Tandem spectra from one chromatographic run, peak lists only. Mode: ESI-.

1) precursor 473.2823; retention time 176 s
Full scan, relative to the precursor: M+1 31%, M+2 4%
473.2828[1.00]

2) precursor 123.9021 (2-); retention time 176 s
144.4006[0.01]
142.7644[0.01]
138.6397[0.01]
132.0342[0.01]
129.1971[0.01]
123.9021[1.00]
102.3354[0.01]
101.8993[0.01]
98.0142[0.01]
92.6710[0.01]
91.6327[0.01]
90.5211[0.01]
70.7349[0.01]
62.2683[0.01]
61.6810[0.01]
61.4441[0.01]
58.4494[0.01]
53.7971[0.01]
53.6205[0.01]
53.5254[0.01]
52.1676[0.01]
51.2815[0.01]

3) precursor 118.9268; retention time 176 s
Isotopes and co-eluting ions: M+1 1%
118.9270[1.00]
106.1010[0.01]
101.9241[0.10]
76.9696[0.02]

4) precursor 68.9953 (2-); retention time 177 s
68.9953[1.00]

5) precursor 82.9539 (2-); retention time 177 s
82.9539[1.00]
66.9588[0.03]

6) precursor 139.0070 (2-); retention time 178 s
139.0072[0.83]
112.5654[0.02]
96.9601[1.00]
91.6327[0.08]

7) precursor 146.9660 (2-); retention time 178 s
61.9879[1.00]

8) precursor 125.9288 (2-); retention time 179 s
125.9289[1.00]
113.4792[0.01]
105.0570[0.01]
98.0248[0.01]
97.9595[0.02]
96.9601[0.06]
95.7345[0.01]
78.8367[0.01]
68.0562[0.01]
65.7201[0.01]
62.9034[0.01]
60.4952[0.01]
53.3346[0.01]
50.8702[0.01]

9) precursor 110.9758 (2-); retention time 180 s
110.9758[1.00]
98.2132[0.01]
95.9523[0.02]
95.9345[0.01]
80.9649[0.01]
79.9571[0.10]

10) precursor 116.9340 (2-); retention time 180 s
99.9258[1.00]

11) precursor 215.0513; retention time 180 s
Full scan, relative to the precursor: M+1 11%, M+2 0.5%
215.0516[1.00]
191.1751[0.01]
171.1297[0.01]
169.9348[0.01]
169.1685[0.01]
151.0401[0.02]
118.9190[0.01]
115.0377[0.01]
52.9135[0.01]

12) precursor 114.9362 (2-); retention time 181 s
114.9361[1.00]
97.9314[0.06]
71.0498[0.01]
71.0134[0.03]

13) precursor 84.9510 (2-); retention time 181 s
84.9510[1.00]
82.2175[0.01]
68.9558[0.01]
67.0496[0.01]

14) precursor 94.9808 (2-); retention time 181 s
104.1722[0.01]
101.7472[0.01]
94.9808[1.00]
91.6332[0.01]
81.4934[0.01]
79.9571[0.27]
76.9696[0.01]
67.0297[0.02]
65.8187[0.01]
64.0665[0.01]
52.6878[0.01]

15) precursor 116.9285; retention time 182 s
116.9286[1.00]
99.9258[0.11]

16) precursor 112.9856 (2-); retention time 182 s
112.9857[0.08]
68.9953[1.00]

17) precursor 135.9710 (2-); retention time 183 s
135.9711[1.00]
109.9420[0.08]
105.9604[0.03]
91.6326[0.01]
80.9649[0.08]
79.9572[0.01]
50.1442[0.01]

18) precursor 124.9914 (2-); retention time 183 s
124.9915[0.99]
96.9601[1.00]

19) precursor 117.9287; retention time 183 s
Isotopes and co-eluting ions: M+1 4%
117.9287[1.00]
100.9259[0.11]

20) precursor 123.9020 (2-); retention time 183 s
123.9021[1.00]
116.9504[0.01]
114.8689[0.01]
107.2882[0.01]
106.1269[0.01]
104.0968[0.01]
102.9135[0.01]
101.8117[0.01]
91.1325[0.01]
85.5653[0.01]
84.3672[0.01]
80.3452[0.01]
75.6688[0.01]
75.4781[0.01]
69.9966[0.01]
62.8055[0.01]
60.2565[0.01]
59.7970[0.01]
51.2552[0.01]

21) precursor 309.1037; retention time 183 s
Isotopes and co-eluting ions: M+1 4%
309.1039[1.00]
291.0937[0.02]
252.0697[0.72]
251.0668[0.21]
250.0634[0.11]
163.0296[0.35]
162.0280[0.74]
161.0246[0.54]
58.0374[0.06]
57.0340[0.18]

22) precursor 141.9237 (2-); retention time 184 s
141.9239[0.45]
137.4713[0.02]
119.9911[0.02]
109.9339[0.69]
99.9258[1.00]
97.9626[0.03]
93.0484[0.02]
71.6028[0.02]
71.3265[0.02]
69.7191[0.02]
65.3780[0.02]
65.1658[0.02]
63.7896[0.02]
59.8905[0.02]
54.0125[0.02]

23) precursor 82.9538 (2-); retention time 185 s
82.9539[1.00]
66.9587[0.04]

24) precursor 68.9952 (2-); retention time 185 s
85.1346[0.02]
74.3554[0.02]
68.9953[1.00]
66.5683[0.01]
64.3124[0.02]
60.9262[0.02]
58.3237[0.02]
57.6365[0.01]
57.0159[0.01]
54.0287[0.02]

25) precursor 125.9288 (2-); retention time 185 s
139.5070[0.01]
138.9020[0.02]
132.4363[0.01]
131.0532[0.02]
129.0838[0.02]
128.8262[0.02]
125.9289[1.00]
111.2000[0.01]
99.8845[0.02]
96.9602[0.04]
95.4542[0.01]
91.6331[0.02]
73.8880[0.01]
68.4680[0.01]
68.0602[0.02]
60.7567[0.01]
57.5770[0.01]
57.3289[0.01]
56.0919[0.01]
54.4401[0.01]
53.8269[0.01]
50.9193[0.01]
50.5578[0.01]

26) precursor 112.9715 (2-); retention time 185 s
112.9716[0.79]
81.9530[0.06]
68.9953[1.00]

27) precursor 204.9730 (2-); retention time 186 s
206.7171[0.02]
204.9733[1.00]
199.5641[0.02]
141.0114[0.02]
127.8344[0.02]
120.2271[0.01]
111.4452[0.02]
109.1287[0.02]
105.1711[0.01]
96.5889[0.01]
92.8051[0.02]
91.6323[0.03]
90.7849[0.01]
85.2255[0.01]
80.4962[0.01]
79.9572[0.02]
74.9531[0.02]
69.1106[0.01]
59.8710[0.01]
57.3922[0.01]
52.5786[0.01]
51.1726[0.01]

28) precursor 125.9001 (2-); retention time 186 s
143.5699[0.01]
135.0330[0.01]
125.8998[1.00]
123.6413[0.01]
107.7990[0.01]
105.1450[0.01]
96.9601[0.05]
91.6335[0.01]
91.5618[0.01]
73.6404[0.01]
71.8282[0.01]
70.3795[0.01]
67.9891[0.01]
64.4302[0.01]
58.5963[0.01]

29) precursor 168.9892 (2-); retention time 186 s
174.6320[0.08]
168.9895[1.00]
163.9144[0.07]
151.4766[0.08]
147.0274[0.08]
134.9414[0.08]
125.0973[0.09]
124.6456[0.07]
111.0322[0.07]
110.9759[0.16]
102.9309[0.06]
102.1129[0.06]
95.5592[0.07]
91.0815[0.06]
87.2038[0.09]
71.0538[0.07]
63.5627[0.06]
61.2354[0.06]
61.2334[0.06]
57.3201[0.06]
50.6791[0.06]

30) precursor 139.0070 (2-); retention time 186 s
146.6180[0.03]
139.0072[0.66]
126.8844[0.02]
113.0351[0.03]
112.1696[0.03]
99.4155[0.03]
96.9601[1.00]
96.8016[0.02]
96.7600[0.03]
86.5522[0.03]
77.1493[0.03]
72.4951[0.02]
71.3613[0.02]
59.0132[0.12]
51.2458[0.02]
50.8546[0.02]

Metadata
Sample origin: Mus musculus
Instrument: Thermo Exactive Plus Orbitrap
Treatment: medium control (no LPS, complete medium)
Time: 9 h
Genotype: wild type
Material: bone marrow-derived macrophages
Method: HILIC, negative mode
Sample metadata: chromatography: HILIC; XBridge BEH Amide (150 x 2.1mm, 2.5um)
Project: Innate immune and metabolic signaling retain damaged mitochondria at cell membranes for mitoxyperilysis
